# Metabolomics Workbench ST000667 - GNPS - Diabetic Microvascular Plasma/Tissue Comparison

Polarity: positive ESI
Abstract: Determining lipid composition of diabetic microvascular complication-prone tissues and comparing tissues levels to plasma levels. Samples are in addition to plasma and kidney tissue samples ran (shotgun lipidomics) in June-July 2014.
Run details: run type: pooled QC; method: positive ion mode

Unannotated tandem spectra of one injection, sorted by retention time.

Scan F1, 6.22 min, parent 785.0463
(124.999,4)
(184.073,100)
(185.076,28)
(186.077,11)
(782.041,3)

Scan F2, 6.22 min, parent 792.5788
(170.057,1)
(184.072,22)
(185.078,1)
(597.479,1)
(603.528,26)
(605.532,2)
(607.543,2)
(623.496,28)
(650.513,1)
(651.522,6)
(734.547,2)
(758.564,9)
(759.566,6)
(775.543,3)
(780.546,5)
(782.564,8)
(783.564,13)
(784.568,13)
(785.577,4)
(792.577,100)

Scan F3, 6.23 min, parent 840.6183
(184.073,13)
(655.552,4)
(782.563,100)
(840.615,14)

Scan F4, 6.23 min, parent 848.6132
(124.997,1)
(184.071,19)
(219.168,1)
(553.325,2)
(663.625,1)
(750.620,2)
(771.507,1)
(782.563,8)
(788.558,2)
(788.589,3)
(790.556,10)
(790.592,4)
(799.516,5)
(848.607,100)

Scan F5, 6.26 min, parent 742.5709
(86.101,4)
(146.981,10)
(184.072,53)
(262.254,18)
(264.277,7)
(340.290,7)
(341.295,4)
(532.500,10)
(537.481,21)
(544.499,22)
(544.520,12)
(557.499,4)
(559.465,23)
(562.521,44)
(599.490,6)
(600.505,19)
(601.506,66)
(627.531,16)
(683.450,35)
(722.272,4)
(724.566,100)

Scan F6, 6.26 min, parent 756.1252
(125.001,5)
(184.072,100)
(185.075,14)

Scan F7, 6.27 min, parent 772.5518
(336.288,7)
(339.287,39)
(385.271,100)
(388.259,48)
(434.265,4)
(508.277,7)
(587.533,5)
(625.510,3)
(631.502,37)
(754.519,3)

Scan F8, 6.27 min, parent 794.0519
(125.003,5)
(184.072,100)
(185.081,17)
(186.075,4)
(591.527,23)
(604.537,17)
(607.549,5)
(608.548,5)
(623.487,3)
(623.503,7)
(624.504,13)
(624.532,4)
(625.502,4)
(652.522,4)
(735.557,21)
(746.479,4)
(758.565,21)
(758.593,4)
(759.559,31)
(760.579,31)
(761.575,11)
(764.496,9)
(780.533,22)
(782.550,15)
(782.588,4)
(783.565,10)
(784.555,10)
(785.578,12)
(791.060,5)

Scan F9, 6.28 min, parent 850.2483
(221.081,2)
(223.062,4)
(266.998,4)
(281.050,7)
(297.082,4)
(299.062,3)
(341.016,10)
(355.068,44)
(359.030,2)
(371.098,36)
(415.034,3)
(429.087,16)
(445.117,21)
(463.128,2)
(503.100,8)
(519.135,4)
(577.122,3)
(815.205,15)
(850.241,100)

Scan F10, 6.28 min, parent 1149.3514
(184.082,4)
(623.483,20)
(623.500,5)
(731.619,8)
(758.551,100)
(758.587,15)
(759.539,5)
(759.578,26)
(760.567,13)
(764.495,10)
(764.525,30)
(776.557,10)
(780.543,23)
(782.556,20)
(782.573,8)
(808.580,17)

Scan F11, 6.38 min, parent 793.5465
(184.073,49)
(185.076,6)
(649.514,9)
(650.517,23)
(651.522,25)
(652.524,100)
(784.580,6)
(785.584,4)

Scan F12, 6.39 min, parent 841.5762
(564.538,4)
(582.557,5)
(656.566,18)
(699.534,8)
(700.530,100)
(783.570,11)

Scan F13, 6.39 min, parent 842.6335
(184.074,13)
(784.579,100)
(842.629,17)

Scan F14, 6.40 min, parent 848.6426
(184.073,12)
(649.513,17)
(790.568,100)

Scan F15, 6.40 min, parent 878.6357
(184.074,11)
(820.579,100)
(878.633,18)

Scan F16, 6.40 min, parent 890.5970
(184.074,9)
(613.549,34)
(630.542,5)
(705.577,39)
(787.433,5)
(830.480,5)
(832.576,100)
(873.575,10)
(890.588,73)

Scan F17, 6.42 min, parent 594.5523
(59.064,29)
(262.248,2)
(518.509,5)
(577.439,11)
(594.552,100)

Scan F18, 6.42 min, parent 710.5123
(105.068,2)
(121.105,1)
(143.088,1)
(171.116,5)
(203.183,2)
(262.258,3)
(313.269,9)
(313.295,2)
(347.265,8)
(350.242,24)
(361.272,45)
(364.259,6)
(398.240,3)
(484.285,7)
(569.489,10)
(710.505,100)

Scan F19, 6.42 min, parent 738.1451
(164.013,9)
(184.072,100)
(185.076,23)
(576.502,12)
(576.528,25)
(597.502,25)
(599.489,42)
(600.504,67)
(601.521,59)
(717.506,18)
(720.552,18)
(734.612,28)

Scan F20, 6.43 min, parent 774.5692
(184.074,21)
(185.076,4)
(387.288,100)
(388.260,42)
(510.296,6)
(575.498,3)
(589.551,21)
(633.519,35)
(716.552,21)

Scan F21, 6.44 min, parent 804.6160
(184.073,23)
(605.544,3)
(619.558,4)
(649.512,3)
(746.561,100)
(756.504,3)
(792.586,10)
(793.584,12)

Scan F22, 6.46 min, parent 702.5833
(256.260,5)
(266.285,4)
(284.293,7)
(302.305,4)
(504.513,3)
(522.521,72)
(540.531,100)
(702.584,47)

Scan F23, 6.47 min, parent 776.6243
(184.073,24)
(388.295,4)
(591.532,100)
(635.537,16)
(718.570,99)

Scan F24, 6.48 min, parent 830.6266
(184.073,18)
(647.499,18)
(743.480,3)
(771.476,30)
(772.580,100)

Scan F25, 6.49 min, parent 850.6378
(184.073,12)
(792.584,100)
(850.637,11)

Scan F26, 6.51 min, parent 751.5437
(124.999,3)
(184.073,45)
(478.333,6)
(496.329,3)
(551.494,4)
(579.534,100)
(610.524,15)
(734.568,34)

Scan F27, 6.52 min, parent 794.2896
(125.000,4)
(184.073,100)
(185.076,15)
(608.553,4)
(734.565,14)
(735.568,36)
(736.571,11)

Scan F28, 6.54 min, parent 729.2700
(184.069,9)
(284.300,12)
(292.302,8)
(310.307,4)
(530.529,21)
(548.538,54)
(566.555,100)
(567.541,11)
(587.476,11)

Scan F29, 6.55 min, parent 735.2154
(86.098,4)
(125.000,8)
(184.073,100)
(185.076,7)
(732.203,5)

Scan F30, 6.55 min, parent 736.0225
(86.099,3)
(125.000,7)
(184.073,100)
(185.076,33)
(733.209,5)
